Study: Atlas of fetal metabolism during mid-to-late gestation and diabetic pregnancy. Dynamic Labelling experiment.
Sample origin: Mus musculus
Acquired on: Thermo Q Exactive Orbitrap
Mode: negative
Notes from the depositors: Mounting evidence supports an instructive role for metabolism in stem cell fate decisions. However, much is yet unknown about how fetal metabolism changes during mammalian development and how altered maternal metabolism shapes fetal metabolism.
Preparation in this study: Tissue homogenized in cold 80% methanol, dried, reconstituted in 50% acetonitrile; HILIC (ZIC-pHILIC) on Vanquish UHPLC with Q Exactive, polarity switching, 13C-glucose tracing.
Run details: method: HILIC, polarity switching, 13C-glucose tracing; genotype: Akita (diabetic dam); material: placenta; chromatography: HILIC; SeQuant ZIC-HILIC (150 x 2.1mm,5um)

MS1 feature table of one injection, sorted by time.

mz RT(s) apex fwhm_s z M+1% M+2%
210.930 1250 1.2e4 95 - - -
117.044 1253 1.0e4 82 - - -
177.091 1253 9.2e3 46 - - -
207.087 1257 1.2e4 82 - - -
119.060 1257 1.1e4 147 - - -
548.827 1257 1.0e4 49 - - -
155.958 1260 3.2e4 412 - - -
137.023 1260 9.5e3 49 - - -
204.087 1263 9.6e3 59 - - -
214.925 1267 2.4e4 399 - - -
270.892 1267 2.0e4 359 - - -
203.092 1267 1.4e4 266 - - -
128.070 1267 1.1e4 105 - - -
567.838 1267 1.1e4 56 - - -
157.060 1267 9.7e3 30 - - -
248.078 1267 9.4e3 65 - - -
214.937 1270 1.3e4 223 - - -
188.045 1270 9.0e3 20 - - -
173.968 1273 2.2e4 355 - - -
432.854 1273 1.1e4 125 - - -
137.053 1273 1.1e4 59 - - -
221.067 1273 1.1e4 33 - - -
244.083 1273 1.0e4 42 - - -
208.096 1273 9.2e3 26 - - -
292.890 1273 9.0e3 39 - - -
224.914 1273 8.6e3 46 - - -
470.851 1280 2.0e4 283 - - -
466.867 1280 1.9e4 82 - - -
177.091 1280 1.2e4 52 - - -
97.028 1280 1.1e4 20 - - -
343.062 1280 1.0e4 88 - - -
209.066 1280 1.0e4 39 - - -
273.882 1280 8.6e3 33 - - -
233.935 1283 1.4e4 356 - - -
192.040 1283 9.8e3 52 - - -
492.860 1283 8.5e3 29 - - -
410.884 1286 2.0e4 322 - - -
389.889 1286 1.0e4 39 - - -
260.128 1286 8.8e3 23 - - -
485.877 1289 1.7e4 79 - - -
88.986 1289 1.2e4 78 - - -
370.892 1293 3.4e4 283 - - -
296.874 1293 3.1e4 432 - - -
136.990 1293 2.3e4 313 - - -
486.875 1293 1.3e4 52 - - -
525.971 1293 1.3e4 154 - - -
257.923 1293 1.2e4 62 - - -
124.990 1293 1.1e4 62 - - -
154.971 1296 9.8e4 309 - - -
449.868 1296 1.1e4 42 - - -
198.948 1296 1.1e4 46 - - -
518.816 1296 9.1e3 33 - - -
132.029 1296 8.8e3 23 - - -
292.915 1299 5.0e4 286 - - -
252.943 1299 3.0e4 372 - - -
76.981 1299 1.9e4 355 - - -
156.955 1299 1.8e4 62 - - -
198.965 1299 1.6e4 379 - - -
240.142 1302 1.6e4 292 - - -
176.081 1302 1.0e4 111 - - -
242.103 1302 9.6e3 36 - - -
166.024 1302 8.9e3 19 - - -
514.814 1302 8.7e3 50 - - -
269.211 1302 8.5e3 16 - - -
411.088 1306 2.2e4 230 - - -
288.069 1306 1.9e4 292 - - -
547.953 1306 1.6e4 419 - - -
94.988 1306 1.3e4 85 - - -
377.840 1306 1.1e4 33 - - -
137.023 1306 1.0e4 69 - - -
71.012 1306 9.3e3 46 - - -
156.955 1309 1.5e4 30 - - -
262.144 1309 1.2e4 102 - - -
220.947 1309 1.2e4 419 - - -
120.044 1309 8.4e3 23 - - -
232.948 1312 4.0e4 299 - - -
254.930 1312 2.9e4 315 - - -
332.895 1316 4.1e4 446 - - -
165.065 1316 8.4e3 27 - - -
251.946 1319 4.3e4 402 - - -
569.935 1319 1.3e4 66 - - -
397.836 1319 1.2e4 79 - - -
191.092 1319 1.1e4 187 - - -
276.925 1322 1.7e4 306 - - -
103.038 1322 9.2e3 43 - - -
204.087 1326 1.4e4 49 - - -
153.090 1326 8.9e3 20 - - -
195.050 1329 1.2e4 151 - - -
469.976 1332 1.2e4 151 - - -
155.106 1332 1.2e4 98 - - -
360.886 1336 1.2e4 40 - - -
269.247 1336 1.1e4 27 - - -
260.928 1336 1.1e4 53 - - -
437.824 1336 8.8e3 23 - - -
94.007 1339 2.6e4 286 - - -
221.153 1339 1.1e4 53 - - -
207.112 1339 9.6e3 26 - - -
242.103 1339 8.9e3 20 - - -
376.859 1342 1.0e5 519 - - -
276.900 1342 5.3e4 462 - - -
194.963 1342 2.5e4 292 - - -
347.857 1342 1.6e4 20 - - -
156.955 1342 1.4e4 13 - - -
94.995 1342 1.3e4 29 - - -
125.059 1342 1.3e4 142 - - -
356.863 1342 1.0e4 26 - - -
130.086 1342 9.8e3 29 - - -
416.852 1345 3.3e4 33 - - -
498.798 1345 1.5e4 515 - - -
398.839 1345 1.5e4 13 - - -
542.788 1345 1.4e4 23 - - -
358.847 1345 1.4e4 20 - - -
400.839 1345 1.4e4 19 - - -
110.071 1345 1.2e4 95 - - -
294.910 1349 7.4e4 475 - - -
464.811 1349 1.8e4 16 - - -
294.922 1349 1.7e4 279 - - -
323.872 1349 1.6e4 16 - - -
604.763 1349 1.5e4 16 - - -
442.830 1349 1.4e4 23 - - -
436.839 1349 1.3e4 29 - - -
316.892 1352 5.4e4 43 - - -
482.822 1352 3.7e4 26 - - -
234.956 1352 1.5e4 39 - - -
224.914 1352 1.4e4 43 - - -
429.836 1352 1.3e4 13 - - -
310.884 1352 1.3e4 23 - - -
460.840 1352 1.2e4 19 - - -
382.863 1355 5.7e4 26 - - -
343.869 1355 3.3e4 20 - - -
448.835 1355 3.2e4 23 - - -
342.871 1355 3.0e4 39 - - -
396.850 1355 2.3e4 16 - - -
363.865 1355 1.8e4 20 - - -
422.856 1355 1.6e4 13 - - -
117.044 1355 1.3e4 69 - - -
582.782 1355 1.0e4 13 - - -
178.974 1355 9.6e3 20 - - -
355.877 1358 3.8e4 23 - - -
120.995 1358 3.4e4 30 - - -
449.833 1358 2.7e4 17 - - -
340.907 1358 2.4e4 57 - - -
375.872 1358 2.3e4 17 - - -
322.891 1358 2.2e4 20 - - -
588.786 1358 1.8e4 17 - - -
388.862 1358 1.7e4 13 - - -
123.038 1358 1.4e4 46 - - -
155.081 1358 1.1e4 118 - - -
206.067 1358 1.1e4 13 - - -
488.826 1362 2.9e4 20 - - -
406.879 1362 2.9e4 37 - - -
98.034 1365 3.7e4 148 - - -
478.855 1365 3.4e4 58 - - -
124.039 1365 3.1e4 191 - - -
408.856 1365 2.8e4 20 - - -
438.863 1365 2.8e4 58 - - -
456.832 1365 2.7e4 17 - - -
412.884 1365 2.5e4 17 - - -
428.853 1365 2.1e4 14 - - -
346.912 1365 1.8e4 51 - - -
404.870 1369 2.5e4 34 - - -
121.039 1372 1.8e5 132 - - -
685.771 1372 1.7e5 14 - - -
113.034 1372 1.7e5 86 - - -
579.807 1372 1.7e5 14 - - -
96.007 1372 1.3e5 83 - - -
152.045 1372 1.2e5 129 - - -
771.739 1372 9.8e4 14 - - -
110.023 1372 9.5e4 93 - - -
127.050 1372 9.1e4 158 - - -
652.786 1372 8.1e4 21 - - -
877.703 1372 7.9e4 17 - - -
112.039 1372 6.5e4 145 - - -
100.002 1372 6.4e4 20 - - -
116.024 1372 6.3e4 135 - - -
908.700 1372 5.9e4 14 - - -
85.003 1372 5.3e4 60 - - -
666.277 1372 3.8e4 20 - - -
633.291 1372 3.7e4 24 - - -
168.040 1372 3.5e4 67 - - -
177.040 1372 3.2e4 67 - - -
417.860 1372 2.4e4 37 - - -
140.034 1372 2.1e4 132 - - -
207.050 1372 1.4e4 113 - - -
99.018 1376 1.8e5 67 - - -
110.034 1376 1.7e5 106 - - -
80.964 1376 1.6e5 142 - - -
130.039 1376 1.5e5 155 - - -
120.055 1376 1.5e5 198 - - -
119.023 1376 1.5e5 90 - - -
163.061 1376 1.4e5 90 - - -
150.066 1376 1.4e5 139 - - -
145.050 1376 1.4e5 155 - - -
124.050 1376 1.4e5 135 - - -
123.018 1376 1.3e5 90 - - -
97.039 1376 1.3e5 122 - - -
123.055 1376 1.3e5 142 - - -
150.029 1376 1.3e5 70 - - -
164.045 1376 1.3e5 67 - - -
118.039 1376 1.2e5 191 - - -
162.066 1376 1.2e5 70 - - -
114.018 1376 1.2e5 116 - - -
175.061 1376 1.2e5 145 - - -
81.044 1376 1.1e5 90 - - -
149.045 1376 1.1e5 77 - - -
134.984 1376 1.1e5 70 - - -
166.060 1376 1.1e5 142 - - -
146.034 1376 1.1e5 63 - - -
133.050 1376 1.1e5 77 - - -
121.050 1376 1.0e5 201 - - -
131.035 1376 1.0e5 96 - - -
160.050 1376 1.0e5 73 - - -
139.050 1376 1.0e5 125 - - -
138.029 1376 9.9e4 67 - - -
72.008 1376 9.7e4 67 - - -
133.039 1376 9.1e4 99 - - -
140.045 1376 9.1e4 125 - - -
161.045 1376 8.5e4 60 - - -
187.061 1376 8.2e4 83 - - -
120.019 1376 8.2e4 57 - - -
111.055 1376 7.7e4 83 - - -
135.018 1376 7.6e4 60 - - -
173.045 1376 7.5e4 86 - - -
157.050 1376 7.3e4 195 - - -
141.029 1376 7.1e4 89 - - -
191.056 1376 6.8e4 63 - - -
100.000 1376 6.8e4 30 - - -
151.050 1376 6.7e4 138 - - -
135.055 1376 6.6e4 139 - - -
159.066 1376 6.5e4 145 - - -
82.040 1376 6.4e4 86 - - -
178.061 1376 6.4e4 135 - - -
94.028 1376 6.2e4 80 - - -
179.056 1376 6.2e4 83 - - -
123.969 1376 6.1e4 30 - - -
176.045 1376 6.0e4 67 - - -
189.077 1376 6.0e4 234 - - -
202.072 1376 6.0e4 27 - - -
177.077 1376 6.0e4 27 - - -
154.061 1376 5.9e4 70 - - -
147.066 1376 5.9e4 90 - - -
149.034 1376 5.9e4 70 - - -
138.066 1376 5.8e4 142 - - -
108.055 1376 5.7e4 40 - - -
135.030 1376 5.4e4 63 - - -
100.039 1376 5.1e4 132 - - -
126.029 1376 5.1e4 116 - - -
205.072 1376 4.8e4 138 - - -
76.986 1376 4.7e4 17 - - -
201.076 1376 4.7e4 145 - - -
162.029 1376 4.6e4 89 - - -
115.050 1376 4.5e4 135 - - -
193.072 1376 4.2e4 155 - - -
146.071 1376 4.1e4 63 - - -
90.008 1376 4.0e4 34 - - -
122.961 1376 3.8e4 58 - - -
277.183 1376 3.8e4 24 - - -
144.055 1376 3.7e4 247 - - -
151.061 1376 3.7e4 57 - - -
214.072 1376 3.6e4 73 - - -
122.023 1376 3.5e4 138 - - -
190.061 1376 3.2e4 37 - - -
174.066 1376 3.1e4 152 - - -
87.055 1376 3.0e4 103 - - -
159.030 1376 2.9e4 43 - - -
198.077 1376 2.9e4 31 - - -
173.081 1376 2.8e4 34 - - -
186.077 1376 2.8e4 303 - - -
141.065 1376 2.7e4 162 - - -
158.034 1376 2.6e4 67 - - -
172.061 1376 2.5e4 63 - - -
127.038 1376 2.2e4 106 - - -
305.214 1379 1.7e5 10 - - -
473.280 1379 1.6e5 10 - - -
148.951 1379 1.5e5 20 - - -
269.247 1379 1.5e5 13 - - -
265.147 1379 1.4e5 10 - - -
241.216 1379 1.3e5 14 - - -
202.951 1379 1.1e5 24 - - -
94.976 1379 9.9e4 24 - - -
156.907 1379 9.3e4 14 - - -
272.882 1379 9.1e4 17 - - -
240.948 1379 8.7e4 51 - - -
297.242 1379 7.5e4 10 - - -
232.923 1379 7.5e4 14 - - -
163.962 1379 7.4e4 44 - - -
195.904 1379 6.9e4 10 - - -
117.927 1379 6.9e4 14 - - -
162.966 1379 6.7e4 27 - - -
299.258 1379 6.3e4 10 - - -
94.982 1379 6.2e4 20 - - -
79.955 1379 5.9e4 30 - - -
162.951 1379 5.5e4 20 - - -
155.945 1379 5.2e4 14 - - -
351.888 1379 4.9e4 31 - - -
82.973 1379 4.7e4 27 - - -
174.953 1379 4.5e4 17 - - -
228.942 1379 4.3e4 41 - - -
331.892 1379 3.7e4 31 - - -
156.942 1379 3.6e4 20 - - -
122.961 1379 3.2e4 17 - - -
271.227 1379 2.8e4 13 - - -
188.947 1379 2.6e4 65 - - -
109.940 1382 1.8e5 17 - - -
176.940 1382 1.7e5 13 - - -
221.153 1382 1.7e5 10 - - -
77.968 1382 1.7e5 13 - - -
96.983 1382 1.7e5 13 - - -
78.965 1382 1.5e5 13 - - -
220.145 1382 1.4e5 17 - - -
139.936 1382 1.4e5 10 - - -
156.953 1382 1.4e5 13 - - -
290.028 1382 1.3e5 30 - - -
98.950 1382 8.9e4 10 - - -
207.138 1382 8.7e4 10 - - -
96.968 1382 8.0e4 30 - - -
381.201 1382 7.7e4 13 - - -
272.017 1382 7.4e4 27 - - -
110.938 1382 7.1e4 10 - - -
111.936 1382 7.1e4 17 - - -
434.853 1382 6.8e4 20 - - -
253.143 1382 6.7e4 10 - - -
260.128 1382 6.4e4 13 - - -
216.933 1382 5.7e4 27 - - -
384.874 1382 5.2e4 48 - - -
300.915 1382 4.7e4 53 - - -
126.903 1382 4.5e4 34 - - -
540.817 1382 3.5e4 20 - - -
306.971 1382 3.4e4 79 - - -
166.045 1382 3.1e4 132 - - -
474.846 1382 2.8e4 37 - - -
168.057 1382 2.7e4 68 - - -
646.781 1382 2.4e4 34 - - -
114.935 1386 1.6e5 17 - - -
235.180 1386 1.5e5 17 - - -
226.180 1386 1.3e5 14 - - -
331.266 1386 1.2e5 20 1 23 -
133.064 1386 9.3e4 14 - - -
186.112 1386 7.3e4 10 - - -
116.933 1386 5.9e4 17 - - -
236.164 1386 3.3e4 10 - - -
266.928 1389 1.1e5 61 - - -
200.956 1389 1.1e5 61 - - -
254.248 1389 7.1e4 14 - - -
280.941 1389 2.4e4 64 - - -
306.920 1392 6.3e4 68 - - -
332.899 1392 3.1e4 51 - - -
140.982 1392 1.1e4 45 - - -
100.987 1392 9.0e3 24 - - -
163.111 1396 9.6e4 17 - - -
372.891 1396 5.4e4 61 - - -
183.080 1396 2.3e4 17 - - -
873.374 1396 1.7e4 20 - - -
412.884 1396 1.7e4 34 - - -
743.253 1396 1.1e4 38 - - -
188.929 1399 2.2e4 27 - - -
838.052 1399 1.2e4 45 - - -
210.112 1399 1.1e4 52 - - -
116.034 1399 1.1e4 45 - - -
224.081 1403 2.4e4 20 - - -
334.874 1403 1.1e4 73 - - -
683.436 1406 1.6e4 38 - - -
767.409 1406 1.3e4 31 - - -
133.990 1406 1.2e4 62 - - -
122.973 1406 7.9e3 38 - - -
120.995 1409 5.3e4 93 - - -
270.978 1409 1.0e4 62 - - -
229.070 1409 9.3e3 42 - - -
173.044 1413 1.3e4 121 - - -
199.954 1413 1.1e4 45 - - -
215.091 1413 1.0e4 34 - - -
279.928 1413 8.9e3 76 - - -
139.075 1413 7.9e3 24 - - -
152.037 1420 3.3e4 55 - - -
269.102 1420 1.5e4 176 - - -
754.078 1420 1.3e4 31 - - -
125.059 1420 1.1e4 107 - - -
732.088 1420 8.8e3 35 - - -
180.032 1423 7.4e4 90 - - -
178.053 1423 3.1e4 90 - - -
166.016 1423 1.7e4 76 - - -
149.977 1427 1.1e4 42 - - -
253.085 1427 9.6e3 28 - - -
466.966 1427 8.4e3 48 - - -
403.028 1430 1.9e4 56 - - -
241.071 1430 1.2e4 94 - - -
132.928 1430 8.8e3 55 - - -
228.941 1434 2.1e4 55 - - -
116.919 1434 1.0e4 52 - - -
211.132 1434 8.3e3 38 - - -
181.085 1434 8.2e3 63 - - -
405.028 1437 1.6e4 45 - - -
562.796 1437 1.2e4 97 - - -
198.953 1437 9.7e3 42 - - -
248.972 1441 1.3e4 146 - - -
334.916 1441 9.1e3 24 - - -
103.038 1441 9.0e3 38 - - -
404.870 1444 1.5e4 135 - - -
341.177 1444 1.1e4 111 - - -
137.023 1444 9.9e3 111 - - -
